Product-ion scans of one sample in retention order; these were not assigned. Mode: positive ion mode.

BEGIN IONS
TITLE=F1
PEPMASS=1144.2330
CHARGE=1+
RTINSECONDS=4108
552.673 33
557.558 23
566.781 27
578.702 30
583.609 9
585.560 9
592.722 100
1084.191 12
1126.012 11
1126.650 15
END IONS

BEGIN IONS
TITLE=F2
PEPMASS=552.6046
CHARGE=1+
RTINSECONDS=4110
296.343 60
297.370 7
534.709 100
535.705 32
END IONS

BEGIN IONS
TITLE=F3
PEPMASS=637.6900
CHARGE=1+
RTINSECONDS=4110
314.341 8
315.344 9
324.359 7
352.394 7
370.403 9
381.425 7
581.605 8
609.668 7
618.684 9
619.655 100
END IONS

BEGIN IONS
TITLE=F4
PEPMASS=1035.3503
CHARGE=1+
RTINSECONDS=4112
474.474 54
475.466 20
483.693 21
553.839 25
924.046 24
975.055 36
976.114 31
1000.099 24
1017.261 100
1018.146 81
END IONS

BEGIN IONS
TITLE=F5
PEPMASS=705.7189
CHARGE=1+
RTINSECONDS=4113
184.069 15
398.440 10
645.903 9
647.728 6
649.730 6
669.874 13
677.923 5
686.837 27
687.829 100
688.837 27
END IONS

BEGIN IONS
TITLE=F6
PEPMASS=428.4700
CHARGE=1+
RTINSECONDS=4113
338.377 7
339.380 34
340.384 54
341.394 7
342.399 5
356.388 3
357.391 22
358.394 42
384.446 3
428.472 100
END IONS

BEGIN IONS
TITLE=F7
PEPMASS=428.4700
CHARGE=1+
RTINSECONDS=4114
338.407 15
339.414 63
340.400 100
341.390 43
342.389 6
356.421 6
357.400 34
358.399 46
359.076 2
383.461 2
END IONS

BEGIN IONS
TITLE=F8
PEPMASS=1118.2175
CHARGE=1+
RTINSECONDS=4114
254.283 3
282.314 3
296.330 21
300.324 6
310.345 4
352.394 3
534.596 6
548.609 5
552.606 100
566.622 98
END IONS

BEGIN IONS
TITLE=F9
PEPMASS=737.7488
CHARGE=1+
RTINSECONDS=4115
606.907 16
625.753 5
674.880 6
677.696 5
679.870 8
681.703 100
701.804 7
702.778 13
719.884 48
720.850 12
END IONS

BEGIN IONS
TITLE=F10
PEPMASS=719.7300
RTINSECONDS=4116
184.037 4
578.651 30
659.803 7
661.802 14
662.761 100
663.725 55
683.826 7
700.830 25
701.833 66
702.815 16
END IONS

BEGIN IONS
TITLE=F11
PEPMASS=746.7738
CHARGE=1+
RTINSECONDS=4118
184.035 31
550.777 5
552.702 94
605.638 100
686.909 6
688.880 6
690.780 9
700.920 5
728.873 98
729.897 12
END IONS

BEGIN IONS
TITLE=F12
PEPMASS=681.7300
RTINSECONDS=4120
352.392 1
356.387 4
357.391 1
624.660 1
625.475 1
625.662 1
662.712 2
663.732 1
680.217 1
681.730 100
END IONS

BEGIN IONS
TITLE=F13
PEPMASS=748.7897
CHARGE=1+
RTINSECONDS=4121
184.031 9
554.745 9
607.667 20
688.762 6
690.907 36
692.850 5
705.607 7
729.960 15
730.883 100
731.886 31
END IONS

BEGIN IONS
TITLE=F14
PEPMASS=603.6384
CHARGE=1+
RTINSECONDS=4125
151.072 8
247.252 14
265.233 62
321.293 16
529.604 13
545.612 30
547.588 9
584.774 22
585.709 100
586.647 18
END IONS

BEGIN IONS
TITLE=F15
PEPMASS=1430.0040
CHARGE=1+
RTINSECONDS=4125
577.657 28
578.709 41
579.708 13
851.581 46
852.743 100
853.623 76
868.995 12
1356.486 12
1411.855 13
1412.591 17
END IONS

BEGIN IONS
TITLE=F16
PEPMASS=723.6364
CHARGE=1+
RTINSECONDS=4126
578.813 19
606.811 29
662.904 54
663.857 33
665.815 20
667.763 22
688.827 13
704.799 81
705.803 100
706.790 25
END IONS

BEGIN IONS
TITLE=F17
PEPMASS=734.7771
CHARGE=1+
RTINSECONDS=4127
97.101 2
109.101 2
111.117 2
123.117 2
124.999 2
184.073 100
185.077 4
186.077 2
716.756 2
734.775 28
END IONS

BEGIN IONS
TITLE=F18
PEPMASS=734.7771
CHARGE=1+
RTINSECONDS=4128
184.010 38
674.792 6
676.785 16
677.721 10
678.737 8
698.853 7
699.786 12
715.851 20
716.828 100
717.795 70
END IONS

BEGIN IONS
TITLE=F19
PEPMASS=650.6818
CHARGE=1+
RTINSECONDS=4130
295.307 74
296.097 6
323.369 100
328.399 14
351.426 10
592.761 32
615.846 5
631.820 5
632.801 52
633.827 11
END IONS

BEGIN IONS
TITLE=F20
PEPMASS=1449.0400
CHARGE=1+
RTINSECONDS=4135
849.537 92
850.527 54
854.561 74
856.109 41
862.746 41
871.664 54
872.681 44
873.575 89
874.755 97
1431.655 100
END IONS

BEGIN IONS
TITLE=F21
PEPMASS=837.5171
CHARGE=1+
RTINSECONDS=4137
340.059 9
445.524 57
463.526 100
778.178 3
778.842 8
780.853 10
781.877 12
819.013 8
820.098 15
820.798 7
END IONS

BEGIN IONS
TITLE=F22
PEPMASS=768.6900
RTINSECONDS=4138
468.486 46
469.511 35
494.513 32
495.510 52
496.540 67
497.507 58
522.530 81
523.532 100
550.580 43
551.570 68
END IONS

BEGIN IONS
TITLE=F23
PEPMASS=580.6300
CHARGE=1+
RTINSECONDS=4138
268.299 7
294.315 11
295.319 12
296.331 23
300.325 12
324.362 28
325.365 12
561.615 16
562.627 16
580.638 100
END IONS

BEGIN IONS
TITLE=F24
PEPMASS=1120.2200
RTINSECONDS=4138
552.741 46
553.708 97
554.687 51
555.597 1
566.725 51
567.716 100
568.691 51
569.607 3
1060.132 1
1102.284 2
END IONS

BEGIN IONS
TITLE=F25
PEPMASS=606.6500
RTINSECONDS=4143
265.334 4
267.313 3
300.376 100
323.398 5
352.427 5
357.395 3
548.803 3
587.760 8
588.782 53
589.785 10
END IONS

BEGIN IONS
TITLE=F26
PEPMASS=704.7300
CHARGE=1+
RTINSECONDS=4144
184.055 12
364.321 7
365.295 6
646.835 10
648.719 10
668.884 8
669.833 6
685.954 14
686.843 100
687.844 43
END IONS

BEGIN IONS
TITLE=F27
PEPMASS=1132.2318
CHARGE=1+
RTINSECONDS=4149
296.330 5
534.596 2
552.606 98
553.611 2
562.628 2
566.622 25
580.638 100
END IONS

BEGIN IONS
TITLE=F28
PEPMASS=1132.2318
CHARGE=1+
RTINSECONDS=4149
552.735 94
553.704 4
566.756 23
567.649 1
579.928 2
580.772 100
581.521 6
END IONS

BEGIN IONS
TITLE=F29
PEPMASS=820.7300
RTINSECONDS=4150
520.526 21
521.552 24
522.573 13
547.591 25
548.594 86
549.569 100
575.617 15
576.605 24
577.600 35
803.859 45
END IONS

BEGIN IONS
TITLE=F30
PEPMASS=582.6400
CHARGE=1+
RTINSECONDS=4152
563.910 100
564.941 7
END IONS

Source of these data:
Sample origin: Homo sapiens
Instrument: LTQ Orbitrap Velos
Study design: Lipidomics of primary human airway epithelial cells infected with icMERS-CoV or mock-infected, sampled over a 0-48 h time course. The study asks how the host lipid profile changes during coronavirus infection.
Material: primary human airway epithelial cells
Time: 0 h
Method: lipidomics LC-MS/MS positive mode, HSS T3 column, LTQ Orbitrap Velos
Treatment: mock infection
Data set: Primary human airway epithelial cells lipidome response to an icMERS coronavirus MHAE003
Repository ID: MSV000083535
